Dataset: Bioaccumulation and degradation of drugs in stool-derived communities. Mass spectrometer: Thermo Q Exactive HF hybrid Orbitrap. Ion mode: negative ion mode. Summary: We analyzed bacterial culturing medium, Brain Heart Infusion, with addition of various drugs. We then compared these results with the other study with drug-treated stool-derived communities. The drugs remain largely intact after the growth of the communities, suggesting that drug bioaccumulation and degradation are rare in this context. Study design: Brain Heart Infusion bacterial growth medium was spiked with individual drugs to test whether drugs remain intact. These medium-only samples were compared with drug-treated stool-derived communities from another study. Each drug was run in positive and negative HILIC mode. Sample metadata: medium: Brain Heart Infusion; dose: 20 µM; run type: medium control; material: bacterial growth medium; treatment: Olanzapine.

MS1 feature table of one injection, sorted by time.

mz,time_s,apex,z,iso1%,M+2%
422.178,173,2.0e5,-,-,-
412.257,173,1.9e5,-,-,-
373.221,173,1.7e5,-,-,-
663.286,173,1.4e5,-,-,-
547.200,173,1.1e6,-,-,-
323.029,173,8.7e5,-,-,-
304.115,173,6.6e5,-,-,-
178.072,173,5.3e5,-,-,-
473.091,173,4.8e5,-,-,-
544.226,173,4.3e5,-,-,-
460.205,173,4.0e5,-,-,-
329.147,173,3.4e5,-,-,-
559.237,173,2.9e5,-,-,-
447.174,173,2.3e5,-,-,-
487.216,173,2.2e5,-,-,-
400.232,173,2.0e5,-,-,-
375.152,173,1.8e5,-,-,-
395.131,173,1.7e5,-,-,-
319.077,173,1.3e5,-,-,-
253.131,173,6.5e5,-,-,-
343.163,173,3.1e5,-,-,-
206.067,173,2.6e5,-,-,-
348.141,173,2.4e5,-,-,-
218.067,173,1.5e5,-,-,-
115.003,174,1.0e6,-,-,-
161.056,174,1.0e6,-,-,-
246.109,174,7.7e5,-,-,-
537.063,174,6.6e5,-,-,-
114.019,174,5.9e5,-,-,-
677.338,174,4.4e5,-,-,-
185.056,174,4.0e5,-,-,-
405.071,174,3.8e5,-,-,-
133.027,174,3.5e5,-,-,-
371.157,174,3.4e5,-,-,-
336.168,174,2.7e5,-,-,-
198.991,174,2.7e5,-,-,-
453.211,174,1.9e5,-,-,-
362.022,174,1.7e5,-,-,-
191.975,174,1.4e5,-,-,-
140.011,174,1.3e5,-,-,-
415.124,174,5.0e5,-,-,-
373.065,174,4.1e5,-,-,-
301.044,174,3.1e5,-,-,-
370.150,174,2.1e5,-,-,-
406.076,174,1.8e5,-,-,-
259.034,174,1.7e5,-,-,-
196.950,175,1.4e6,-,-,-
483.294,175,1.0e6,1,19,-
342.143,175,6.9e5,-,-,-
202.083,175,5.6e5,-,-,-
257.125,175,5.4e5,-,-,-
257.114,175,4.7e5,-,-,-
294.928,175,4.5e5,-,-,-
264.147,175,4.4e5,-,-,-
158.925,175,4.2e5,-,-,-
197.895,175,4.1e5,-,-,-
308.162,175,4.0e5,-,-,-
581.271,175,3.9e5,-,-,-
210.962,175,3.5e5,-,-,-
331.055,175,3.4e5,-,-,-
178.940,175,3.3e5,-,-,-
543.243,175,2.6e5,-,-,-
355.103,175,2.3e5,-,-,-
204.015,175,1.9e5,-,-,-
544.192,175,1.9e5,-,-,-
73.232,175,1.9e5,-,-,-
443.192,175,1.6e5,-,-,-
884.402,175,1.6e5,-,-,-
229.155,175,1.5e5,-,-,-
322.045,175,1.2e6,-,-,-
303.131,175,6.9e5,-,-,-
443.632,175,5.0e5,-,-,-
178.884,175,4.3e5,-,-,-
420.022,175,3.9e5,-,-,-
164.956,175,3.2e5,-,-,-
412.113,175,2.5e5,-,-,-
216.928,175,2.4e5,-,-,-
238.002,175,2.3e5,-,-,-
112.936,175,2.3e5,-,-,-
176.019,175,2.0e5,-,-,-
92.006,175,1.9e5,-,-,-
314.906,175,1.9e5,-,-,-
310.152,175,1.7e5,-,-,-
329.194,175,1.5e5,-,-,-
80.963,175,1.3e5,-,-,-
301.188,175,3.7e5,-,-,-
315.131,175,1.3e5,-,-,-
87.008,176,8.2e5,-,-,-
300.049,176,6.5e5,-,-,-
270.157,176,3.2e5,-,-,-
199.001,176,2.9e5,-,-,-
372.081,176,2.3e5,-,-,-
85.028,176,2.2e5,-,-,-
274.105,176,1.2e6,-,-,-
383.059,176,6.2e5,-,-,-
433.158,176,6.1e5,-,-,-
362.121,176,5.5e5,-,-,-
404.131,176,3.2e5,-,-,-
297.083,176,2.9e5,-,-,-
376.136,176,2.8e5,-,-,-
345.142,176,1.8e5,-,-,-
432.102,176,1.6e5,-,-,-
445.193,177,1.1e6,1,13,-
180.148,177,8.3e5,-,-,-
619.305,177,7.6e5,-,-,-
328.174,177,6.3e5,-,-,-
543.170,177,5.6e5,-,-,-
673.270,177,5.0e5,-,-,-
236.077,177,4.5e5,-,-,-
379.136,177,3.7e5,-,-,-
673.318,177,3.3e5,-,-,-
262.105,177,2.7e5,-,-,-
248.077,177,2.0e5,-,-,-
174.101,177,1.5e6,-,-,-
188.067,177,1.4e6,-,-,-
308.099,177,1.4e6,1,13,-
393.222,177,1.3e6,-,-,-
259.105,177,1.3e6,-,-,-
246.073,177,1.2e6,-,-,-
345.214,177,1.2e6,-,-,-
156.077,177,1.1e6,-,-,-
266.088,177,1.1e6,1,10,-
472.205,177,7.6e5,-,-,-
155.059,177,6.1e5,-,-,-
444.247,177,5.9e5,1,20,-
93.045,177,5.1e5,-,-,-
420.174,177,4.0e5,-,-,-
351.141,177,3.9e5,-,-,-
250.093,177,3.5e5,-,-,-
110.071,177,3.2e5,-,-,-
137.035,177,2.9e5,-,-,-
293.099,177,2.6e5,-,-,-
251.115,177,2.4e5,-,-,-
531.279,177,2.4e5,-,-,-
307.115,177,2.2e5,-,-,-
375.152,177,1.7e5,-,-,-
132.923,177,1.6e5,-,-,-
498.232,177,1.5e5,-,-,-
105.018,177,1.4e5,-,-,-
446.262,177,1.4e5,-,-,-
179.056,178,1.5e6,-,-,-
373.209,178,1.4e6,1,16,-
242.151,178,1.1e6,-,-,-
292.115,178,1.0e6,-,-,-
325.162,178,8.2e5,-,-,-
195.051,178,7.4e5,-,-,-
239.115,178,6.7e5,-,-,-
153.148,178,6.5e5,-,-,-
280.104,178,6.5e5,-,-,-
162.040,178,6.5e5,-,-,-
289.115,178,5.4e5,-,-,-
376.102,178,5.3e5,-,-,-
423.163,178,5.1e5,2,36,-
320.110,178,4.7e5,-,-,-
372.225,178,4.4e5,-,-,-
387.152,178,3.9e5,-,-,-
460.242,178,3.8e5,-,-,-
340.163,178,3.7e5,-,-,-
146.095,178,3.6e5,-,-,-
367.136,178,3.6e5,-,-,-
485.201,178,3.1e5,-,-,-
455.263,178,3.0e5,-,-,-
276.084,178,3.0e5,-,-,-
430.231,178,2.9e5,-,-,-
402.236,178,2.8e5,-,-,-
367.174,178,2.0e5,-,-,-
420.235,178,2.0e5,-,-,-
473.273,178,1.9e5,-,-,-
248.089,178,1.8e5,-,-,-
416.215,178,1.8e5,-,-,-
429.247,178,1.7e5,-,-,-
459.258,178,1.7e5,-,-,-
349.136,178,1.7e5,-,-,-
211.083,178,1.2e6,-,-,-
215.067,178,1.1e6,-,-,-
243.062,178,1.1e6,1,11,-
287.173,178,8.9e5,-,-,-
68.995,178,8.5e5,-,-,-
171.041,178,8.4e5,-,-,-
388.147,178,8.2e5,-,-,-
406.220,178,6.8e5,1,19,-
290.099,178,6.6e5,1,14,-
337.125,178,6.2e5,-,-,-
189.051,178,5.4e5,-,-,-
359.194,178,5.1e5,-,-,-
492.294,178,5.0e5,1,28,-
358.210,178,4.9e5,-,-,-
361.137,178,4.2e5,-,-,-
516.279,178,3.6e5,-,-,-
331.126,178,3.5e5,-,-,-
382.173,178,3.2e5,-,-,-
61.987,178,3.1e5,-,-,-
388.220,178,3.0e5,-,-,-
370.209,178,2.4e5,-,-,-
444.174,178,2.1e5,-,-,-
296.136,178,2.1e5,-,-,-
332.032,178,2.0e5,-,-,-
474.257,178,1.9e5,-,-,-
391.148,178,1.9e5,-,-,-
432.246,178,1.8e5,-,-,-
